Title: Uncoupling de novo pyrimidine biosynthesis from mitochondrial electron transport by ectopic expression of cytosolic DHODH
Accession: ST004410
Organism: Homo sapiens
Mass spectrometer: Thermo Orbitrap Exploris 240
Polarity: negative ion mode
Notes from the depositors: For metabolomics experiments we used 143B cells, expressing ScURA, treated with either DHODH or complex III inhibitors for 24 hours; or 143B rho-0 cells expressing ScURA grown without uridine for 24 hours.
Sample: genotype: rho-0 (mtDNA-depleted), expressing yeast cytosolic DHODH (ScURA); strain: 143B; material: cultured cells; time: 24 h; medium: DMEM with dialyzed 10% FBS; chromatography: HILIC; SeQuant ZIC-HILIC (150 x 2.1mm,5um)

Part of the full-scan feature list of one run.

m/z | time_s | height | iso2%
253.998 | 689 | 3.9e6 | -
60.993 | 692 | 4.1e8 | -
174.957 | 693 | 8.4e6 | -
61.996 | 695 | 6.2e6 | -
62.997 | 695 | 5.0e6 | -
61.997 | 697 | 7.0e6 | -
197.980 | 701 | 1.6e6 | -
60.993 | 703 | 4.2e8 | -
196.976 | 705 | 3.7e7 | -
198.972 | 705 | 1.7e6 | -
60.993 | 707 | 4.2e8 | 1
61.996 | 714 | 6.9e6 | -
60.993 | 719 | 4.1e8 | -
60.993 | 721 | 4.2e8 | -
60.993 | 725 | 4.2e8 | -
60.993 | 728 | 3.9e8 | -
60.993 | 731 | 4.1e8 | -
60.993 | 733 | 4.2e8 | -
62.997 | 733 | 5.1e6 | -
60.993 | 736 | 4.2e8 | -
60.993 | 738 | 4.1e8 | -
174.957 | 740 | 1.4e7 | -
196.939 | 742 | 1.8e6 | -
60.993 | 745 | 4.2e8 | -
60.993 | 747 | 4.0e8 | -
60.993 | 751 | 4.0e8 | -
60.993 | 762 | 4.0e8 | -
116.929 | 762 | 3.9e6 | -
60.993 | 765 | 4.1e8 | -
174.957 | 765 | 1.5e7 | -
60.993 | 766 | 4.0e8 | -
62.997 | 766 | 5.1e6 | -
196.939 | 768 | 1.6e6 | -
60.993 | 769 | 4.1e8 | -
116.929 | 770 | 2.5e6 | -
60.993 | 771 | 4.1e8 | -
62.997 | 771 | 4.9e6 | -
60.993 | 772 | 4.1e8 | -
156.946 | 774 | 1.8e6 | -
116.929 | 780 | 1.6e6 | -
60.993 | 781 | 4.1e8 | -
61.996 | 781 | 6.9e6 | -
174.957 | 783 | 1.6e7 | -
60.993 | 785 | 4.0e8 | -
526.884 | 788 | 2.0e6 | -
548.866 | 788 | 1.6e6 | -
60.993 | 790 | 4.1e8 | 1
156.946 | 793 | 1.6e6 | -
60.993 | 794 | 4.0e8 | -
60.993 | 795 | 4.0e8 | -
62.997 | 796 | 5.1e6 | -
174.957 | 797 | 1.6e7 | -
350.920 | 797 | 7.1e6 | -
60.993 | 801 | 4.0e8 | -
60.993 | 805 | 4.1e8 | -
60.993 | 808 | 4.0e8 | -
60.993 | 809 | 4.0e8 | -
156.946 | 810 | 1.9e6 | -
62.997 | 814 | 5.0e6 | -
60.993 | 816 | 4.0e8 | -
60.993 | 822 | 4.0e8 | -
60.993 | 825 | 4.0e8 | -
174.957 | 825 | 1.6e7 | -
60.993 | 828 | 4.0e8 | -
196.939 | 828 | 1.9e6 | -
60.994 | 831 | 3.9e6 | -
60.993 | 833 | 4.0e8 | -
62.997 | 835 | 5.1e6 | -
156.946 | 836 | 1.7e6 | -
60.993 | 838 | 3.9e8 | -
60.992 | 840 | 1.6e6 | -
372.902 | 841 | 2.3e6 | -
60.993 | 842 | 3.9e8 | 1
60.993 | 844 | 3.8e8 | 1
60.993 | 846 | 3.9e8 | 1
274.882 | 847 | 3.1e6 | -
60.993 | 848 | 4.0e8 | 1
60.993 | 849 | 3.8e8 | 1
196.939 | 850 | 2.1e6 | -
60.993 | 853 | 4.0e8 | -
174.957 | 860 | 8.0e6 | -
162.960 | 860 | 3.1e6 | -
122.968 | 860 | 2.2e6 | -
60.993 | 861 | 4.0e8 | -
188.939 | 863 | 3.2e6 | -
166.957 | 863 | 1.5e6 | -
60.993 | 865 | 3.9e8 | -
196.939 | 866 | 2.8e6 | -
184.968 | 867 | 9.1e6 | -
60.993 | 868 | 3.7e8 | -
140.978 | 869 | 1.4e7 | -
162.960 | 870 | 4.9e7 | -
122.968 | 870 | 2.5e7 | -
206.950 | 870 | 1.3e7 | -
144.975 | 871 | 2.7e6 | -
60.993 | 872 | 3.8e8 | -
166.957 | 872 | 7.9e6 | -
824.725 | 872 | 6.1e6 | -
579.810 | 872 | 2.9e6 | -
401.369 | 872 | 2.1e6 | -
96.988 | 872 | 2.0e6 | -
368.383 | 872 | 1.8e6 | -
791.739 | 872 | 1.6e6 | -
162.960 | 873 | 5.4e7 | -
294.904 | 873 | 2.9e7 | 2
100.986 | 873 | 2.0e7 | -
506.832 | 873 | 1.2e7 | -
314.900 | 873 | 2.4e6 | -
480.853 | 873 | 1.6e6 | -
844.720 | 873 | 1.5e6 | -
60.993 | 874 | 3.4e8 | -
188.939 | 874 | 2.3e7 | -
440.860 | 874 | 2.1e7 | -
312.914 | 874 | 1.8e7 | -
347.885 | 874 | 1.8e7 | -
206.950 | 874 | 1.4e7 | -
718.761 | 874 | 5.1e6 | -
632.793 | 874 | 4.1e6 | -
80.012 | 874 | 3.6e6 | -
685.774 | 874 | 3.3e6 | -
202.953 | 874 | 2.5e6 | -
738.757 | 874 | 2.4e6 | -
334.896 | 875 | 5.2e7 | -
268.924 | 875 | 2.3e7 | -
140.978 | 875 | 1.7e7 | -
453.850 | 875 | 2.1e6 | -
228.932 | 876 | 7.7e7 | 2
400.867 | 876 | 5.6e7 | 2
367.881 | 876 | 2.0e7 | -
612.796 | 876 | 1.3e7 | 3
166.957 | 876 | 8.0e6 | -
546.824 | 876 | 7.2e6 | 4
665.779 | 876 | 4.6e6 | -
60.993 | 877 | 3.7e8 | -
122.968 | 877 | 2.6e7 | -
184.968 | 877 | 1.5e7 | -
559.814 | 877 | 4.0e6 | -
771.743 | 877 | 2.4e6 | -
60.993 | 879 | 3.5e8 | -
174.957 | 879 | 2.7e6 | -
60.993 | 881 | 3.6e8 | -
204.913 | 881 | 1.8e6 | -
258.913 | 882 | 1.6e6 | -
166.957 | 883 | 6.0e6 | -
196.939 | 883 | 2.5e6 | -
60.993 | 883 | 3.6e8 | -
355.872 | 883 | 1.8e6 | -
408.854 | 883 | 1.6e6 | -
116.960 | 884 | 2.0e6 | -
456.834 | 884 | 1.9e6 | -
60.993 | 885 | 3.7e8 | -
310.878 | 885 | 5.5e6 | 8
350.869 | 885 | 4.5e6 | -
416.841 | 885 | 3.9e6 | 8
244.906 | 886 | 8.3e6 | -
138.941 | 886 | 3.4e6 | -
196.939 | 886 | 2.5e6 | -
95.986 | 886 | 2.3e6 | -
60.993 | 887 | 3.7e8 | -
182.931 | 887 | 1.8e6 | -
204.913 | 888 | 7.9e6 | 8
178.934 | 888 | 4.5e6 | -
72.970 | 888 | 2.1e6 | -
366.843 | 888 | 2.1e6 | -
432.815 | 888 | 2.0e6 | -
139.976 | 889 | 1.8e6 | -
326.852 | 890 | 3.0e6 | -
60.993 | 891 | 3.8e8 | -
260.880 | 891 | 4.8e6 | 13
138.942 | 891 | 4.0e6 | -
160.949 | 891 | 2.8e6 | -
62.997 | 892 | 4.7e6 | -
60.993 | 893 | 3.7e8 | -
220.887 | 893 | 7.2e6 | 16
342.825 | 894 | 1.9e6 | -
116.960 | 895 | 9.0e6 | -
95.986 | 895 | 5.2e6 | -
100.986 | 895 | 4.3e6 | -
160.949 | 895 | 3.5e6 | -
276.854 | 895 | 2.3e6 | -
72.970 | 896 | 3.6e6 | -
236.861 | 896 | 3.2e6 | -
139.976 | 897 | 2.3e6 | -
60.993 | 897 | 3.7e8 | -
138.942 | 898 | 2.0e6 | -
60.993 | 906 | 3.8e8 | -
100.986 | 906 | 2.1e6 | -
174.957 | 909 | 7.3e6 | -
61.997 | 910 | 5.9e6 | -
60.993 | 912 | 3.7e8 | -
60.993 | 913 | 3.7e8 | -
100.986 | 913 | 2.8e6 | -
174.957 | 914 | 7.7e6 | -
61.996 | 916 | 6.7e6 | -
60.993 | 919 | 3.8e8 | -
60.993 | 922 | 3.8e8 | -
60.993 | 931 | 3.9e8 | 1
174.957 | 934 | 9.3e6 | -
60.993 | 935 | 3.8e8 | -
60.993 | 937 | 3.8e8 | -
